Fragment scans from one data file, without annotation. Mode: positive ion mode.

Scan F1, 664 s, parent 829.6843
184.0729:100 185.0766:10 829.6849:6

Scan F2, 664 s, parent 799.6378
57.9722:15 146.9812:25 184.0721:36 279.0228:24 594.5829:24 740.5649:100 799.6326:77

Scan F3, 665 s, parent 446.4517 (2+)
74.0600:3 268.2992:12 290.1660:3 296.8116:4 314.3281:6 314.8286:3 338.3035:13 341.3513:11 437.4470:8 437.9397:3 446.4503:100 554.5961:3 624.0330:3 709.1537:3

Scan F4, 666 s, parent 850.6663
146.9821:22 184.0727:100 262.9057:77 291.1395:17 301.0472:17 360.8825:56 605.8560:22 655.8772:26

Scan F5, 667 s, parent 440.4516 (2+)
76.2410:8 91.2913:13 91.2961:9 108.3005:8 159.8273:10 184.1482:8 214.6725:9 263.0800:9 268.3024:9 326.3041:16 440.4515:100 656.3324:9 659.8885:9 786.1321:10

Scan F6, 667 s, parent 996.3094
275.8179:26 355.0685:100 359.0289:55 429.0881:52 459.2709:30

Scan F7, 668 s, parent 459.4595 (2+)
67.2148:8 67.5707:8 68.6959:8 69.3173:8 71.3027:8 96.9053:10 165.7861:9 214.4342:11 237.1848:10 255.0212:10 296.8092:14 407.1065:12 459.4577:100 693.2896:12

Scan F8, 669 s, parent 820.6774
76.9753:10 114.0997:12 184.0729:100 193.2135:11 280.8218:12 578.4311:13 820.6814:17

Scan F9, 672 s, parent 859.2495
65.2788:78 73.7388:82 75.6345:76 94.8865:74 145.5559:76 155.3415:70 170.3393:75 184.3287:85 195.5673:85 227.7055:79 244.6904:87 245.4438:100 549.7374:92 801.5550:98

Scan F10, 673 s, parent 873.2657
77.1051:100 116.8955:83 121.9650:83 217.0931:79 246.7564:88 255.1642:83

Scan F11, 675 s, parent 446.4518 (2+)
87.1195:5 91.2924:6 167.0444:5 268.2999:10 296.8105:11 338.3032:14 340.0155:6 341.3523:8 346.6671:6 437.4409:8 437.9440:10 446.4503:100 464.2912:6 613.3090:6

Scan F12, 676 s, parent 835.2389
131.9466:27 209.1335:28 239.0940:63 247.8082:28 248.9590:27 299.0606:59 355.0678:83 356.0685:100 357.0657:79 358.0671:76 361.2716:36

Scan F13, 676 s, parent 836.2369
66.0826:43 177.8936:53 202.0707:58 239.0935:60 245.7630:64 300.0598:49 356.0688:64 357.0669:100 532.8519:55 544.1661:59 687.9866:56 824.5132:55 827.5177:74

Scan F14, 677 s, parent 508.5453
55.9636:3 80.0622:3 144.0540:4 162.0756:3 212.1343:3 240.0447:3 334.0170:3 434.2608:4 508.5439:100

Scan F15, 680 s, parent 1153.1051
117.9595:5 221.1599:5 313.2727:100 424.7463:5 537.5199:22 563.5388:43 962.1568:6 1029.0553:6 1047.2705:5

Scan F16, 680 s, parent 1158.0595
98.0452:4 98.8549:4 183.7769:4 264.8801:4 280.8388:5 474.3834:5 577.5156:54 603.5310:100 620.8447:5

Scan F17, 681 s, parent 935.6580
70.0344:14 245.2681:16 286.3099:18 352.4125:16 633.5762:18 654.6021:22 698.1039:24 751.9496:19 778.6025:86 837.6803:100

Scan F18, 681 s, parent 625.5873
122.8398:78 155.2004:82 185.1164:87 288.2942:88 382.1281:93 576.9667:100

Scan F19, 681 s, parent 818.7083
184.0728:100 185.0764:17 186.0772:11

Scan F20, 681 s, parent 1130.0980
86.8777:16 164.1798:16 199.0497:17 313.2723:96 314.2759:100 315.2768:29 407.4828:19 538.5255:73 539.5277:43 779.5981:20 782.1392:19

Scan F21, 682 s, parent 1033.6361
154.1258:13 218.7673:15 221.2134:15 265.2398:16 401.2765:16 547.3726:15 629.1391:17 759.1154:16 778.5964:49 835.0309:17 837.6777:100 906.0389:16

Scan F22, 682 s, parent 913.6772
79.9006:4 169.1797:5 184.0729:100 341.3293:6 433.2755:5 667.3723:6 772.8419:5

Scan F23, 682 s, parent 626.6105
51.0305:74 86.9080:81 128.1339:73 144.9487:100 206.0116:93 341.6682:98

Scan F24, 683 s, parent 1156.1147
313.2740:79 314.2769:100 386.8931:55 564.5369:62 620.8961:66 665.4077:70

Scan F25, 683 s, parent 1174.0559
173.8098:6 268.7746:6 298.2390:8 298.8958:7 361.4163:7 527.5051:10 577.5159:58 619.5253:100 756.7739:8

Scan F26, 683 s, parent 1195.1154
97.1010:9 243.8918:10 306.0793:10 313.2725:100 341.3042:59 367.3188:17 563.5369:28 579.5349:41 605.5449:19 873.8343:13 955.8770:10 1053.9253:12 1121.2498:12

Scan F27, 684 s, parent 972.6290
156.8013:12 261.7076:9 327.3904:12 689.6417:100 857.4625:11

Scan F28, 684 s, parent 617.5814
130.1676:13 176.7943:14 177.0530:14 184.0227:14 313.2759:24 314.2751:45 315.2794:54 316.2828:18 319.8101:15 342.3076:25 343.3093:39 344.3097:25 582.5428:100 587.5977:17

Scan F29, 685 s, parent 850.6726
64.0539:5 315.2519:5 353.9550:5 756.5589:5 850.6697:100

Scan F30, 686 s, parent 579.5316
56.9231:10 57.0701:11 71.0857:10 75.9024:11 80.0158:10 178.0998:13 308.7068:13 389.8956:12 401.1461:13 493.1925:13 579.5289:100

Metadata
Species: Homo sapiens
Instrument: Thermo Q Exactive Orbitrap
Preparation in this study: Monophasic extraction of cell plates with butanol-methanol 1:1; reversed-phase Acquity CSH C18 (100 x 2.1 mm, 1.7 um) on Q Exactive Orbitrap, positive mode.
Genotype: empty vector control
Material: prostate cancer cells
Strain: CWR22res
Extract: butanol-methanol 1:1
Sample: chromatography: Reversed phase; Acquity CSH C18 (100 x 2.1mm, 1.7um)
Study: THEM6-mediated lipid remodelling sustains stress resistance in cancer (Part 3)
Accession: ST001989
